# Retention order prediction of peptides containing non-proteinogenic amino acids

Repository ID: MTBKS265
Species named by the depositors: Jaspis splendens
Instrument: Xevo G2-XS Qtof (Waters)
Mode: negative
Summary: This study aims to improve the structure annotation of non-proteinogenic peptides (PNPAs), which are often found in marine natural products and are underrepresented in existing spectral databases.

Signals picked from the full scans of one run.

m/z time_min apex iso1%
303.046 5.68 4.2e2 -
207.003 5.68 2.7e2 -
710.101 5.69 2.9e2 -
318.040 5.69 2.9e2 -
169.011 5.69 6.4e2 -
300.020 5.69 4.1e2 -
153.019 5.69 2.9e2 -
709.098 5.69 4.0e2 -
116.932 5.70 4.4e2 -
177.057 5.70 3.7e2 -
178.992 5.70 2.8e2 -
300.036 5.71 5.4e2 -
169.022 5.71 3.4e2 -
177.056 5.72 3.7e2 -
317.043 5.72 6.5e2 -
333.021 5.72 2.8e2 -
593.087 5.74 3.1e2 -
315.016 5.75 4.9e2 -
169.016 5.76 5.1e2 -
206.990 5.76 3.1e2 -
299.013 5.76 5.1e2 -
318.032 5.76 2.7e2 -
169.022 5.77 2.9e2 -
480.214 5.77 5.8e2 40
480.222 5.77 6.9e2 -
151.004 5.77 6.6e2 -
315.028 5.77 4.5e2 -
593.100 5.77 3.1e2 -
253.068 5.78 3.7e2 -
150.998 5.78 3.5e2 -
207.005 5.78 3.3e2 -
169.010 5.79 2.9e2 -
179.011 5.79 2.6e2 -
173.122 5.79 3.3e2 -
300.026 5.80 3.3e2 -
116.928 5.81 5.5e2 -
116.924 5.81 2.8e2 -
300.024 5.81 3.6e2 -
480.217 5.82 3.0e2 -
317.021 5.83 3.7e2 -
211.099 5.83 3.2e2 -
167.107 5.84 3.2e2 -
649.077 5.84 2.6e2 -
253.061 5.84 4.1e2 -
367.981 5.85 3.4e2 -
173.125 5.86 3.6e2 -
413.048 5.86 2.8e2 -
211.099 5.86 5.1e2 -
206.994 5.86 5.4e2 -
167.108 5.86 2.8e2 -
179.008 5.86 3.6e2 -
278.993 5.86 3.0e2 -
100.935 5.87 2.6e2 -
413.058 5.87 4.1e2 -
173.120 5.87 3.9e2 -
337.899 5.87 2.7e2 -
331.046 5.87 4.6e2 -
206.989 5.87 3.9e2 -
339.990 5.88 3.8e2 -
153.015 5.88 2.8e2 -
388.034 5.88 2.7e2 -
134.071 5.88 5.4e2 -
167.108 5.88 4.3e2 -
295.950 5.88 4.0e2 -
151.011 5.88 3.7e2 -
116.937 5.88 3.6e2 -
277.979 5.88 2.9e2 -
479.984 5.88 2.7e2 -
322.992 5.88 3.0e2 -
190.999 5.88 2.9e2 -
118.044 5.89 4.2e2 -
593.102 5.89 3.6e2 -
472.050 5.89 3.3e2 -
500.044 5.89 4.7e2 -
650.088 5.89 3.1e2 -
367.987 5.89 5.0e2 -
151.003 5.89 4.1e2 20
303.050 5.89 3.9e2 -
207.003 5.89 3.0e2 -
295.957 5.90 4.9e2 -
173.119 5.90 4.9e2 -
440.048 5.90 3.5e2 -
339.985 5.90 2.7e2 -
151.006 5.90 5.9e2 -
388.031 5.90 2.7e2 -
649.096 5.90 7.2e2 -
278.994 5.90 2.8e2 -
179.060 5.90 3.7e2 -
349.050 5.90 2.8e2 -
477.035 5.90 2.8e2 -
118.047 5.90 2.7e2 -
297.154 5.91 4.1e2 -
455.057 5.91 3.2e2 -
295.951 5.91 6.0e2 -
367.990 5.91 4.5e2 -
191.001 5.91 2.9e2 -
206.997 5.92 4.4e2 -
265.148 5.92 2.9e2 -
649.076 5.92 4.2e2 -
457.044 5.92 3.4e2 -
455.043 5.92 5.4e2 -
169.011 5.92 5.6e2 -
439.040 5.93 2.9e2 -
173.117 5.93 3.1e2 -
322.987 5.93 2.9e2 -
337.898 5.93 3.4e2 -
455.055 5.93 3.4e2 -
331.051 5.93 2.9e2 -
116.939 5.93 2.6e2 -
302.034 5.93 5.8e2 -
276.986 5.93 6.9e2 -
367.984 5.93 3.7e2 -
295.960 5.94 4.5e2 -
151.008 5.94 2.6e2 -
153.021 5.94 2.6e2 -
265.146 5.94 3.8e2 -
177.019 5.94 2.7e2 -
173.123 5.94 3.5e2 -
649.088 5.94 2.8e2 -
177.052 5.95 6.9e2 -
173.118 5.96 3.0e2 -
299.029 5.96 4.7e2 -
253.060 5.96 4.5e2 -
116.934 5.97 3.6e2 -
317.026 5.98 3.9e2 23
317.042 5.98 2.7e2 -
173.123 5.98 2.8e2 -
173.118 5.99 3.4e2 -
299.026 5.99 3.6e2 -
116.938 5.99 3.5e2 -
169.012 5.99 3.1e2 -
206.990 5.99 2.6e2 -
265.152 6.00 2.7e2 -
253.052 6.01 6.8e2 -
317.027 6.01 5.1e2 -
302.035 6.01 5.0e2 -
302.036 6.04 4.0e2 -
178.996 6.04 3.0e2 -
301.058 6.05 2.9e2 -
253.059 6.05 3.6e2 -
173.117 6.05 3.6e2 -
299.018 6.06 4.6e2 -
116.925 6.06 3.6e2 -
215.128 6.07 3.7e2 -
317.036 6.07 3.4e2 -
299.023 6.08 4.7e2 -
253.048 6.09 4.6e2 -
215.132 6.09 3.7e2 19
317.032 6.10 4.1e2 -
253.064 6.11 2.9e2 -
173.119 6.11 2.6e2 -
265.146 6.11 2.8e2 -
302.036 6.12 4.4e2 -
317.024 6.12 2.7e2 -
253.054 6.13 6.5e2 -
667.106 6.13 2.8e2 -
302.040 6.13 3.6e2 -
299.022 6.13 4.8e2 -
116.928 6.14 7.3e2 -
285.044 6.14 4.1e2 -
601.059 6.15 3.5e2 -
285.040 6.16 2.6e2 -
666.126 6.16 6.3e2 37
187.129 6.16 2.7e2 -
361.055 6.17 5.3e2 26
601.084 6.17 3.4e2 -
178.998 6.17 3.3e2 -
299.016 6.18 3.1e2 -
225.037 6.18 6.8e2 -
116.927 6.18 5.6e2 -
253.058 6.18 5.6e2 -
116.934 6.19 3.8e2 -
302.042 6.20 3.6e2 -
317.032 6.21 3.6e2 -
265.148 6.23 3.7e2 -
253.049 6.23 5.4e2 -
116.925 6.23 4.2e2 -
302.038 6.24 4.1e2 -
769.107 6.26 2.7e2 -
281.038 6.26 3.0e2 -
427.068 6.27 3.5e2 -
623.105 6.27 2.8e2 -
427.075 6.28 3.6e2 -
116.928 6.28 6.7e2 -
253.052 6.29 5.5e2 -
116.924 6.30 3.9e2 -
281.088 6.30 7.3e2 -
299.016 6.30 3.3e2 -
297.151 6.30 2.7e2 -
265.152 6.31 2.8e2 -
282.089 6.31 2.7e2 -
253.046 6.31 3.5e2 -
253.055 6.31 4.5e2 -
299.023 6.31 4.1e2 -
253.051 6.32 7.0e2 -
281.082 6.33 5.2e2 -
116.932 6.33 6.2e2 -
317.031 6.33 2.9e2 -
281.072 6.34 2.6e2 -
299.020 6.34 3.2e2 -
